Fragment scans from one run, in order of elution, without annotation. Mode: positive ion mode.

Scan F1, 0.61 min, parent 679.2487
337.106 57.9
338.107 18.8
365.074 5.0
365.136 100.0
366.135 20.1

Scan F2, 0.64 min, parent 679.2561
337.106 51.4
338.107 17.5
365.135 100.0
366.138 17.9
367.140 4.0

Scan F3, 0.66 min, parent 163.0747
105.033 100.0
131.044 5.9
139.981 12.8
158.995 5.7
163.073 61.9

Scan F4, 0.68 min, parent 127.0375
82.012 3.6
84.930 6.1
84.960 33.3
88.023 5.2
100.075 5.4
108.041 3.8
109.029 8.8
113.030 5.0
120.982 3.2
127.038 100.0

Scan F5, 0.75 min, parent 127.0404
84.958 23.5
85.029 2.1
100.063 2.4
101.059 3.0
102.970 4.4
110.011 2.4
115.969 2.2
127.038 100.0

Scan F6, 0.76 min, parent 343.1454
105.033 13.8
163.075 100.0
164.078 13.6
204.075 3.5

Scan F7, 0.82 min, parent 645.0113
149.059 100.0
150.058 29.9
315.120 31.3
331.241 18.5
337.098 26.1
372.852 17.5
518.042 23.2
560.210 16.6
603.046 16.1
645.016 51.6

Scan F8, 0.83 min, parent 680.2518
337.105 48.2
338.107 6.8
365.136 100.0
366.138 14.0

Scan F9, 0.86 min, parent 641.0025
149.063 61.8
157.077 24.4
213.043 26.0
331.951 24.4
335.038 26.0
497.995 33.3
597.565 31.7
602.024 87.0
622.021 24.4
641.008 100.0

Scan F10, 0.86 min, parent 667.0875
212.920 6.1
269.930 8.7
337.110 8.6
353.073 8.4
393.978 6.5
407.050 6.0
540.004 10.4
558.009 6.1
622.028 100.0
623.031 28.7

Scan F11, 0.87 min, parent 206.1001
115.052 5.7
118.065 28.7
143.072 8.6
144.078 20.0
146.060 77.8
159.089 11.6
170.059 5.7
188.070 100.0
189.072 13.1
197.010 7.5

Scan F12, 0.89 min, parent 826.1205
159.092 6.6
188.068 19.9
205.096 27.4
350.967 5.4
413.964 6.0
477.983 7.6
558.018 5.4
622.027 100.0
622.382 5.3
623.022 25.2

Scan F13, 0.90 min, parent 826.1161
146.062 4.0
188.071 30.0
189.072 7.1
205.097 51.6
206.100 7.8
393.970 5.2
540.004 10.3
558.014 6.9
622.029 100.0
623.028 13.2

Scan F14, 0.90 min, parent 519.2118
118.069 6.0
144.075 6.0
146.060 9.5
159.094 13.2
188.040 10.6
188.071 95.4
189.074 31.0
205.096 100.0
365.160 6.0
375.848 7.2

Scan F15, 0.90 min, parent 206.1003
118.065 12.3
132.080 7.8
142.064 3.6
143.071 5.8
144.079 11.2
146.060 37.4
147.065 3.2
159.091 5.4
188.069 100.0
189.074 13.5

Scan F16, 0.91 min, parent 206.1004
118.065 10.7
132.078 3.4
144.080 6.2
146.060 30.6
159.090 5.9
170.062 3.7
188.070 100.0
189.074 14.6

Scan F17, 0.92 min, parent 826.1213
146.060 6.4
188.071 31.1
190.132 3.2
205.094 22.9
477.990 5.4
540.011 4.9
558.017 6.9
621.927 3.5
622.031 100.0
623.033 23.4

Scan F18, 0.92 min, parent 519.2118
119.067 6.4
146.059 21.8
159.090 15.1
170.056 6.0
188.069 100.0
189.072 14.6
205.095 83.2
206.114 7.2
337.100 9.4
488.055 7.9

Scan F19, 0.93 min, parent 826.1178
146.059 5.2
188.070 20.6
203.052 7.0
205.096 29.5
206.107 5.0
207.105 4.1
477.988 3.5
539.999 7.5
622.030 100.0
623.033 21.2

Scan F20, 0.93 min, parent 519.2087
118.067 8.0
146.060 20.3
188.069 83.3
205.098 100.0
206.100 16.2
215.028 8.1
317.097 5.7
337.104 13.5
344.828 4.5
417.081 4.5

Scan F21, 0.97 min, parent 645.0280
149.062 82.9
150.060 27.6
200.026 25.0
207.989 22.4
337.105 100.0
393.011 21.1
444.086 23.0
456.916 29.6
467.083 25.0
643.005 28.9

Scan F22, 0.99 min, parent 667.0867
208.962 3.9
331.941 3.2
337.105 12.2
353.080 3.4
413.980 4.1
540.004 4.6
558.013 3.7
602.039 3.5
622.026 100.0
623.034 11.9

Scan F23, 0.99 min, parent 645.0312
149.060 100.0
315.119 27.7
330.086 16.8
337.101 49.7
365.138 28.3
366.142 15.2
372.979 14.1
427.505 14.7
574.115 17.8
641.501 15.7

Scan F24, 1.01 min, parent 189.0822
81.071 8.7
115.053 11.0
118.066 82.9
142.068 14.5
143.072 29.3
144.080 34.2
146.061 100.0
146.144 11.0
147.063 16.8
162.008 10.4

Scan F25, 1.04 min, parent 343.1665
105.032 17.0
106.037 5.1
132.100 3.3
149.058 4.7
163.075 100.0
164.078 16.6
177.087 3.1
207.100 3.5

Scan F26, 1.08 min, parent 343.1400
105.032 20.3
123.080 4.5
125.095 3.6
163.075 100.0
164.077 23.4
205.991 3.2
309.157 4.8

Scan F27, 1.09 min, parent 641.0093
149.060 100.0
235.963 46.8
271.988 44.2
334.118 41.6
572.927 50.6
582.019 50.6
602.013 59.7
602.991 48.0
622.032 62.4
641.010 93.5

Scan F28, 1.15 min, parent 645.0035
131.032 31.5
149.059 100.0
333.160 29.9
333.831 29.9
334.087 29.1
337.101 88.9
365.140 31.5
431.024 33.9
517.997 33.9
641.501 32.3

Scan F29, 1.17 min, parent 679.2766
247.931 4.2
337.105 56.7
338.110 16.2
365.136 100.0
366.140 16.5

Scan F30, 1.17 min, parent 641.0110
149.057 100.0
152.013 38.2
163.945 44.9
315.123 44.9
334.095 74.1
337.104 44.9
415.105 36.0
533.807 36.0
567.937 43.8
617.967 40.4

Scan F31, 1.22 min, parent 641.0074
186.069 43.8
282.088 34.3
290.145 41.1
310.997 35.6
326.041 54.8
329.063 34.3
448.190 47.9
602.014 100.0
603.019 39.7
641.009 64.4

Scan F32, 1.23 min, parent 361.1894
105.030 6.5
134.042 4.3
136.071 4.5
149.063 9.1
163.075 100.0
164.076 12.3
174.979 4.3
303.181 5.9
338.986 4.3
348.937 4.3

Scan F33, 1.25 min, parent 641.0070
286.025 70.2
302.998 49.1
320.137 66.7
334.090 66.7
337.102 66.7
404.042 43.8
518.010 73.7
590.974 66.7
602.032 86.0
641.006 100.0

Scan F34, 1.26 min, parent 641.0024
261.059 34.0
311.078 33.0
334.113 43.4
337.116 72.7
409.075 32.1
518.001 46.2
602.019 73.6
622.033 44.3
638.991 43.4
640.997 100.0

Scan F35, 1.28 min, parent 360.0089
105.035 7.5
163.076 100.0
164.043 5.1
164.081 11.0
186.999 4.2
247.238 4.3
247.924 5.2
258.054 3.9
309.214 3.7
349.011 4.0

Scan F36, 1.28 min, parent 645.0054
149.060 100.0
217.081 18.8
264.137 19.4
315.114 18.2
337.105 47.3
378.791 22.4
470.996 19.4
569.106 22.4
590.906 18.2
641.513 20.6

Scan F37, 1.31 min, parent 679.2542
337.103 43.1
338.107 8.9
365.136 100.0
366.141 22.5
367.137 4.4

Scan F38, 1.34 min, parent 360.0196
105.032 19.3
144.987 4.6
163.073 100.0
164.079 14.0
174.025 4.1
178.991 6.2
295.925 8.0
299.013 4.1
302.930 6.9
358.032 5.5

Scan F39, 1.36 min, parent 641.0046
149.060 52.1
245.999 17.8
262.069 18.4
276.949 20.3
295.054 17.8
337.106 33.7
338.108 24.5
569.540 20.3
602.010 22.1
641.003 100.0

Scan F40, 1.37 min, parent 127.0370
84.959 12.3
85.965 4.5
97.029 5.9
102.972 5.3
108.037 7.4
109.031 4.1
110.063 6.4
124.001 10.2
127.039 100.0

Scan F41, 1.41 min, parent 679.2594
337.103 49.0
338.107 13.6
365.136 100.0
366.139 24.8
367.144 3.8

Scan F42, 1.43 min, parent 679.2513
337.103 48.5
338.105 11.6
365.135 100.0
366.099 3.6
366.141 20.3
574.917 3.1
622.030 5.8

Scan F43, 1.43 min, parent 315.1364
105.032 11.7
149.059 100.0
150.063 12.6

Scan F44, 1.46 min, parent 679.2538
337.105 55.5
338.109 11.2
365.134 100.0
366.142 25.4
367.143 5.5
622.017 4.2

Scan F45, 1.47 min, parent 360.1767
105.034 24.2
106.034 3.5
149.061 4.9
163.075 100.0
164.076 11.5
263.163 4.1
287.045 3.5
320.894 4.7
343.152 5.6
357.979 4.4

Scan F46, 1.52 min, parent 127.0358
81.032 9.6
84.961 28.8
85.080 10.6
101.060 7.9
102.971 11.6
104.900 7.3
111.034 7.9
120.982 10.3
127.037 100.0

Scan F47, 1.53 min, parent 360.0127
84.044 3.4
105.035 11.9
136.010 3.4
149.053 5.0
163.075 100.0
164.076 22.0
337.205 3.5

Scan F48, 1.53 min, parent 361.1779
95.023 3.6
105.036 12.4
163.075 100.0
164.077 20.1
183.000 3.9
280.699 3.4
347.284 3.9
352.873 3.0
357.235 3.9
359.111 3.6

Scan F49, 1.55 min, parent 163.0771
100.042 5.0
105.033 45.8
107.021 9.4
119.018 6.9
132.946 6.4
139.979 8.3
144.046 6.4
149.060 5.6
160.083 9.7
163.074 100.0

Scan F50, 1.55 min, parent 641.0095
149.057 93.5
203.054 63.1
237.117 63.1
262.894 73.9
334.114 100.0
351.957 63.1
415.986 69.6
473.958 95.6
518.035 67.4
602.018 97.9

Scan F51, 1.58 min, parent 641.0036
170.968 20.6
334.098 20.6
337.113 31.6
386.030 20.6
462.021 26.4
478.397 21.3
502.374 20.6
602.019 77.4
603.005 22.6
641.004 100.0

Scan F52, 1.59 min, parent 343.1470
105.033 29.4
163.050 7.4
163.075 100.0
164.079 12.2
256.190 3.2

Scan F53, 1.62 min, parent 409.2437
126.057 17.6
167.120 18.9
215.140 32.8
217.943 10.6
267.050 11.9
312.189 45.0
313.195 20.9
360.250 9.9
407.268 11.3
409.238 100.0

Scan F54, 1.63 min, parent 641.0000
149.059 47.9
295.935 17.3
305.947 13.8
331.062 14.8
478.958 13.8
495.587 15.8
496.211 16.8
498.011 13.8
602.013 67.3
641.003 100.0

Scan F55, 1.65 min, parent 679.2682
337.019 3.3
337.103 72.0
338.107 6.2
365.135 100.0
366.141 27.3
622.039 3.1

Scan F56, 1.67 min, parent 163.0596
105.034 100.0
107.064 20.4
116.069 29.6
119.972 18.5
121.064 23.2
123.089 29.6
131.024 25.0
139.979 40.7

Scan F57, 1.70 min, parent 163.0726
102.971 7.7
105.031 48.5
139.980 4.7
163.076 100.0

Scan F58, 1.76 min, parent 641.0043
287.875 25.7
365.143 28.6
422.928 25.7
521.526 32.9
524.962 30.7
600.973 27.9
602.027 76.4
637.311 38.6
637.978 45.0
641.010 100.0

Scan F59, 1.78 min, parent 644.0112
149.060 22.0
315.119 4.3
332.145 6.7
334.101 4.3
337.102 12.0
378.856 5.5
451.672 4.9
602.024 12.0
641.009 5.0
644.009 100.0

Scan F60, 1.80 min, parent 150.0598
77.036 17.9
95.046 12.3
105.033 100.0
106.038 25.6
106.975 8.1
128.019 9.1
132.003 14.0
132.100 8.1
133.845 6.8
146.031 17.5

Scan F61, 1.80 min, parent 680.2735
337.105 46.8
338.107 8.3
365.046 3.5
365.135 100.0
366.144 18.0
367.137 4.2

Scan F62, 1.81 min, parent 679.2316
337.103 64.3
338.108 9.7
364.991 3.1
365.084 4.8
365.135 100.0
366.139 34.4
367.153 5.2

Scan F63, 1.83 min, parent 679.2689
337.104 45.0
338.110 12.3
365.137 100.0
366.140 26.0

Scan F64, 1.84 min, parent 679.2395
337.103 45.3
338.107 9.4
365.135 100.0
366.143 20.9
367.144 3.8

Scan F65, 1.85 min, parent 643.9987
121.017 21.1
149.061 35.9
197.010 21.8
259.072 22.5
395.959 23.9
601.970 28.2
602.039 52.8
619.972 21.1
641.007 100.0
641.523 39.4

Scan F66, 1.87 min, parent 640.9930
149.060 100.0
282.091 27.6
312.010 27.6
328.091 33.8
337.101 49.6
365.131 29.1
547.976 26.0
582.008 27.6
596.970 27.6
602.026 85.0

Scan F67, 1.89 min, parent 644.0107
149.061 14.2
288.034 2.8
334.096 4.4
337.109 4.5
416.002 3.0
455.982 3.9
602.027 7.3
603.059 3.9
641.002 13.0
644.008 100.0

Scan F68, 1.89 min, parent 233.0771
105.036 15.7
116.058 9.9
133.096 8.7
159.002 8.0
192.065 9.9
196.958 10.3
198.087 9.6
215.022 14.7
216.029 10.3
233.076 100.0

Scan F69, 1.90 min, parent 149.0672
104.996 5.0
105.033 100.0
106.036 7.4
107.041 3.5
120.022 3.6
124.961 4.4
125.960 3.3
137.150 4.7
145.027 5.2

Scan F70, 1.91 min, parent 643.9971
149.058 91.0
282.075 25.4
312.892 25.4
336.099 36.6
365.122 25.4
399.106 26.1
455.977 31.4
602.033 54.5
641.006 100.0
641.507 47.0

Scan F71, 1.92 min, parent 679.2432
337.103 49.0
338.104 4.2
365.081 3.3
365.136 100.0
366.141 17.7

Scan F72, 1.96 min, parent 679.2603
337.104 70.9
338.109 12.0
365.134 100.0
366.139 29.9
367.141 5.1

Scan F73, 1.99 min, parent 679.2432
337.103 57.4
338.107 14.8
365.072 3.3
365.135 100.0
366.137 23.2
367.138 6.1

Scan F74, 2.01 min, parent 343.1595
105.033 28.8
162.962 5.4
163.074 100.0
164.076 10.1

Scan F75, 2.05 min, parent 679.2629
337.060 4.4
337.104 37.2
338.110 9.4
365.135 100.0
366.137 15.1

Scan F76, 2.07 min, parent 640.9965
149.058 51.8
183.154 40.0
285.071 41.2
318.001 35.3
331.026 35.3
337.104 100.0
370.064 45.9
468.264 41.2
582.011 35.3
602.021 77.7

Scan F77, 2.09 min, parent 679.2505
337.103 55.5
338.109 14.9
365.135 100.0
366.136 28.8
367.139 6.3

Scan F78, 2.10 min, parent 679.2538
337.103 48.2
338.106 7.0
339.120 3.9
365.135 100.0
366.139 21.1

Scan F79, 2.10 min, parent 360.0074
105.033 13.5
139.079 5.5
163.075 100.0
164.079 17.1
220.086 7.5
314.995 4.6
319.219 5.1
345.214 6.5
349.002 4.6
354.216 5.5

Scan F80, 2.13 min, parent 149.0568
105.034 30.0
106.039 2.3
149.059 100.0

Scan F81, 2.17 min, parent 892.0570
156.010 25.9
267.940 3.8
270.998 3.8
271.031 54.1
272.034 7.3
273.024 7.5
455.987 4.8
622.031 100.0
623.038 15.0
624.027 6.9

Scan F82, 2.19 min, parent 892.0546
156.011 20.6
271.030 47.2
272.032 5.8
273.030 4.9
540.008 6.2
558.021 3.8
622.030 100.0
623.037 14.0

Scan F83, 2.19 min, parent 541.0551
156.012 56.0
270.988 9.0
271.031 100.0
272.035 27.1
273.032 14.0
337.082 7.8
338.107 6.5
438.039 6.5
455.138 7.1
467.030 8.0

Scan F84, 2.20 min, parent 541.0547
156.010 53.3
157.010 6.6
267.053 6.9
271.030 100.0
272.031 17.9
273.022 9.6
337.103 9.8
363.006 6.1
487.550 3.9
538.802 4.5

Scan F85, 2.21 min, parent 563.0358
156.010 10.6
251.130 6.8
292.966 8.1
293.014 100.0
293.977 7.8
294.015 7.0
295.136 7.2
337.091 11.0
453.097 7.4
478.946 8.5

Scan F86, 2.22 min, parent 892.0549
156.010 8.8
267.941 3.1
271.033 34.4
272.032 5.2
273.030 6.8
329.954 3.1
393.970 3.4
622.028 100.0
623.029 11.8
623.103 3.7

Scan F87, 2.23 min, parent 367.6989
104.052 20.7
112.083 5.7
191.112 5.9
251.040 5.7
255.174 6.7
352.083 5.7
365.137 55.9
365.698 6.7
366.138 100.0
367.703 27.1

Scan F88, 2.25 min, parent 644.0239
149.061 100.0
197.014 28.2
285.069 32.1
316.726 26.0
365.000 30.5
506.041 24.4
510.525 38.9
602.018 57.2
603.027 36.6
641.006 76.3

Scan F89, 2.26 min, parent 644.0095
145.063 4.9
149.059 15.4
284.097 5.5
518.008 6.1
602.018 14.3
603.029 7.1
622.011 5.2
641.011 32.3
641.509 5.7
644.012 100.0

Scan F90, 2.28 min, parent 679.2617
337.104 45.6
338.109 3.7
365.136 100.0
366.140 12.6

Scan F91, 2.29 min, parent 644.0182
149.053 6.5
224.995 4.8
315.122 6.0
334.097 6.4
337.100 5.9
530.537 5.3
602.028 6.6
626.283 5.2
640.998 18.5
644.009 100.0

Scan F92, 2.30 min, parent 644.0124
149.060 25.5
282.082 10.0
332.141 7.0
333.161 6.6
334.094 8.7
602.016 17.9
640.986 19.7
641.026 11.8
641.509 19.2
644.012 100.0

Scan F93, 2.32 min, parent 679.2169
337.104 68.7
338.107 9.7
353.989 3.5
365.049 6.2
365.135 100.0
366.138 24.0
367.142 3.7

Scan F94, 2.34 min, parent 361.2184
163.074 100.0
164.077 23.0
166.061 6.3
182.080 9.2
271.083 7.0
293.025 5.8
299.182 5.1
306.904 5.6
307.039 5.4
347.021 5.3

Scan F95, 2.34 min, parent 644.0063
149.061 17.0
306.998 6.5
315.124 12.5
330.949 6.7
334.097 6.5
338.106 9.3
602.023 12.1
641.014 20.2
641.510 9.7
644.012 100.0

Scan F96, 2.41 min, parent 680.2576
337.106 55.1
338.107 11.3
339.109 5.2
365.134 100.0
366.138 19.7

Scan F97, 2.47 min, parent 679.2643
337.105 43.4
338.109 6.6
365.092 4.8
365.135 100.0
366.139 15.4

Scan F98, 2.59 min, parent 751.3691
138.055 50.9
168.064 28.0
169.069 9.8
181.095 17.0
186.079 9.3
204.086 48.1
294.182 9.8
366.103 9.3
366.141 100.0
545.301 29.0

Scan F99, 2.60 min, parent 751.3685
126.053 18.1
138.055 59.9
168.064 41.1
186.077 15.8
204.087 81.5
294.180 13.2
366.138 100.0
367.142 14.8
545.291 31.3
751.372 13.5

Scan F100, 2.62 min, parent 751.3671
126.055 16.5
138.054 44.2
144.065 16.3
168.064 41.8
186.077 25.1
199.106 12.6
204.086 57.1
366.139 100.0
367.142 25.9
545.298 30.5

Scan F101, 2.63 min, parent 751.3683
126.057 26.4
138.055 59.4
144.063 19.7
168.066 33.1
204.084 100.0
366.137 65.0
367.146 23.9
545.302 27.0
546.299 13.6
751.372 13.6

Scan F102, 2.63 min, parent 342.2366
105.033 35.8
126.055 5.0
133.068 4.0
159.047 4.3
163.075 100.0
164.076 14.0
183.143 6.2
229.156 14.6
331.221 5.0
340.111 5.3

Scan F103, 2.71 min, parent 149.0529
105.033 100.0
106.035 12.4
113.965 3.5
130.008 6.0
130.051 3.7
130.087 12.4

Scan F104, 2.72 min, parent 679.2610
337.104 53.1
338.108 8.1
365.135 100.0
366.139 22.5

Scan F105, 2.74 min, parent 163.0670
90.063 12.1
105.034 100.0
106.034 19.4
119.016 24.3
153.954 12.7
157.020 12.1

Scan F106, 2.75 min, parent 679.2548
337.103 63.1
338.109 12.9
365.135 100.0
366.137 28.3
367.141 5.3

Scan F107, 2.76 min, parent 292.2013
129.145 12.5
147.025 12.9
147.046 11.6
165.097 13.8
204.103 32.0
240.045 11.6
269.155 12.9
272.110 10.7
275.180 21.0
292.199 100.0

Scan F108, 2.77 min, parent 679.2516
337.105 51.9
338.107 9.3
339.106 3.2
365.137 100.0
366.137 25.0
367.135 3.0

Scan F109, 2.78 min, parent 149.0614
95.052 1.5
105.035 26.6
106.030 1.7
106.999 1.3
110.013 1.3
119.045 0.9
130.088 3.4
132.103 1.0
149.059 100.0

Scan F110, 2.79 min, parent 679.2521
337.105 58.3
338.106 10.2
365.137 100.0
366.138 23.8

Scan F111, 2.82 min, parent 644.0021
149.058 9.3
204.084 8.3
316.918 6.0
329.129 6.0
330.034 7.5
358.316 6.7
397.355 6.3
602.022 15.0
640.988 8.3
644.009 100.0

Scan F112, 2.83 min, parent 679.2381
337.105 59.8
338.109 4.1
339.118 3.7
365.135 100.0
366.141 21.1
367.147 5.6

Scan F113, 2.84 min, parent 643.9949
149.056 39.1
189.089 26.3
282.103 26.3
315.115 29.3
337.111 27.8
580.819 36.1
591.044 30.8
602.024 73.7
641.004 100.0
641.515 30.1

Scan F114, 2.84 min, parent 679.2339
337.104 28.7
338.108 8.6
339.113 3.9
365.136 100.0
366.137 18.4
367.143 4.1

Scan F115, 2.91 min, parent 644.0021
149.061 13.9
258.011 5.9
286.022 6.2
333.207 5.9
334.099 9.2
409.223 7.9
602.021 15.0
641.004 27.1
641.508 10.1
644.010 100.0

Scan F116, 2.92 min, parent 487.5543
129.102 7.9
169.094 7.0
179.018 7.5
197.020 8.1
215.019 10.1
289.170 7.5
334.097 14.0
406.050 7.2
407.052 20.4
487.550 100.0

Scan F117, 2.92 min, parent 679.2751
337.104 35.6
338.107 14.8
365.136 100.0
366.136 13.7

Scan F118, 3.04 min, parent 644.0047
135.070 6.1
149.059 15.0
204.050 6.3
205.098 8.5
257.072 5.6
315.123 14.3
602.024 15.0
641.000 17.1
641.041 7.7
644.008 100.0

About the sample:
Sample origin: Homo sapiens
Mass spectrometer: impact
Preparation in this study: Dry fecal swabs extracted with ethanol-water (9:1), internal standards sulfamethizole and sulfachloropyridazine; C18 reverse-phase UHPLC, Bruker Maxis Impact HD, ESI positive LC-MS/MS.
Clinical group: healthy
Extract: ethanol-water (9:1)
Material: feces
Method: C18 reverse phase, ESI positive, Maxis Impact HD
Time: day 0
Dataset: Malawi Legume Study
Repository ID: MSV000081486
